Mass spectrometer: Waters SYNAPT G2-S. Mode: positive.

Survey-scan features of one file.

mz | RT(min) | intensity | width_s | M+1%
612.179 | 15.05 | 8.8e2 | 32 | -
459.473 | 15.13 | 7.2e2 | 15 | -
611.182 | 15.20 | 7.3e2 | 106 | -
685.199 | 15.23 | 1.4e3 | 67 | -
832.227 | 15.25 | 5.6e2 | 8 | -
832.237 | 15.29 | 1.0e3 | 24 | -
487.504 | 15.40 | 5.4e2 | 19 | -
760.217 | 15.45 | 1.1e3 | 17 | 41
515.536 | 15.52 | 7.8e2 | 32 | -
362.368 | 15.57 | 8.1e2 | 10 | -
176.875 | 15.57 | 7.9e2 | 79 | -
611.188 | 15.57 | 6.2e2 | 12 | -
687.197 | 15.62 | 5.3e2 | 25 | -
610.181 | 15.79 | 1.4e3 | 91 | -
124.087 | 15.79 | 7.4e2 | 74 | -
194.153 | 15.79 | 5.0e2 | 7 | -
208.169 | 15.90 | 7.6e2 | 75 | -
751.227 | 15.99 | 6.4e2 | 13 | 43
710.203 | 16.13 | 7.1e2 | 75 | -
832.238 | 16.19 | 5.4e2 | 4 | -
285.333 | 16.42 | 9.0e2 | 133 | -
710.200 | 16.44 | 6.0e2 | 12 | 43
515.534 | 16.47 | 9.0e2 | 28 | -
487.503 | 16.47 | 4.9e2 | 14 | -
751.232 | 16.51 | 5.8e2 | 6 | 46
833.237 | 16.53 | 5.9e2 | 4 | 46
612.180 | 16.59 | 5.5e2 | 18 | -
306.305 | 16.61 | 5.1e2 | 25 | -
799.240 | 16.61 | 4.8e2 | 30 | -
550.625 | 16.76 | 5.3e2 | 59 | -
362.367 | 16.83 | 7.3e2 | 43 | -
710.202 | 17.05 | 6.9e2 | 47 | -
268.299 | 17.06 | 5.4e2 | 20 | -
611.183 | 17.17 | 5.1e2 | 4 | 38
145.027 | 17.25 | 5.8e2 | 9 | -
779.147 | 17.33 | 5.8e2 | 23 | -
684.190 | 17.45 | 6.6e2 | 9 | -
278.951 | 17.50 | 1.3e3 | 51 | -
375.212 | 17.50 | 6.4e2 | 27 | -
145.028 | 17.53 | 8.7e2 | 62 | -
287.038 | 17.62 | 8.6e2 | 21 | -
308.012 | 17.64 | 5.9e2 | 8 | -
368.017 | 17.64 | 5.6e2 | 8 | -
404.992 | 17.67 | 6.1e2 | 6 | -
832.229 | 17.69 | 5.1e2 | 13 | -
384.003 | 17.70 | 5.0e2 | 11 | -
436.939 | 17.78 | 5.2e2 | 40 | -
262.977 | 17.82 | 6.8e2 | 53 | -
369.017 | 17.84 | 9.0e2 | 30 | -
404.989 | 17.92 | 8.1e2 | 33 | -
287.039 | 17.94 | 1.2e3 | 75 | -
367.019 | 17.97 | 1.3e3 | 64 | -
710.203 | 17.99 | 6.2e2 | 13 | 32
420.964 | 18.01 | 7.9e2 | 75 | -
143.030 | 18.04 | 4.8e3 | 153 | -
285.041 | 18.04 | 3.4e3 | 103 | -
459.474 | 18.04 | 6.1e2 | 12 | -
124.024 | 18.05 | 1.8e4 | 139 | -
144.032 | 18.05 | 1.6e3 | 101 | -
267.037 | 18.05 | 6.4e2 | 43 | -
340.987 | 18.05 | 5.5e2 | 50 | -
382.997 | 18.07 | 2.2e3 | 100 | -
464.999 | 18.07 | 1.1e3 | 21 | -
833.236 | 18.07 | 5.5e2 | 23 | -
226.010 | 18.09 | 3.5e3 | 81 | -
125.025 | 18.09 | 3.3e3 | 135 | -
760.218 | 18.10 | 7.0e2 | 16 | -
324.986 | 18.10 | 5.3e2 | 12 | -
758.226 | 18.12 | 8.1e2 | 5 | -
268.033 | 18.12 | 4.9e2 | 75 | -
610.180 | 18.16 | 5.2e2 | 32 | -
525.007 | 18.16 | 5.1e2 | 43 | -
142.035 | 18.17 | 4.0e3 | 170 | -
227.007 | 18.17 | 3.5e3 | 79 | -
266.035 | 18.17 | 1.5e3 | 78 | -
309.010 | 18.17 | 7.4e2 | 54 | -
225.009 | 18.19 | 1.2e4 | 99 | -
126.022 | 18.19 | 2.7e3 | 127 | -
307.011 | 18.19 | 2.2e3 | 82 | -
286.042 | 18.19 | 1.7e3 | 54 | -
751.230 | 18.19 | 5.5e2 | 15 | -
245.017 | 18.19 | 5.2e2 | 59 | -
384.995 | 18.21 | 8.1e2 | 24 | -
383.998 | 18.24 | 8.9e2 | 49 | -
228.008 | 18.24 | 8.1e2 | 59 | -
368.021 | 18.24 | 7.5e2 | 25 | -
369.018 | 18.26 | 7.7e2 | 29 | -
480.975 | 18.30 | 8.4e2 | 62 | -
241.988 | 18.34 | 2.8e3 | 105 | -
243.019 | 18.34 | 1.4e3 | 70 | -
182.998 | 18.34 | 9.2e2 | 54 | -
101.008 | 18.36 | 1.9e3 | 103 | -
198.976 | 18.36 | 9.3e2 | 46 | -
242.984 | 18.37 | 2.3e3 | 100 | 12
258.996 | 18.37 | 7.2e2 | 50 | -
262.979 | 18.37 | 6.7e2 | 64 | -
751.227 | 18.37 | 6.5e2 | 24 | -
308.013 | 18.39 | 8.3e2 | 48 | -
140.002 | 18.41 | 2.0e3 | 186 | -
758.216 | 18.41 | 1.0e3 | 64 | -
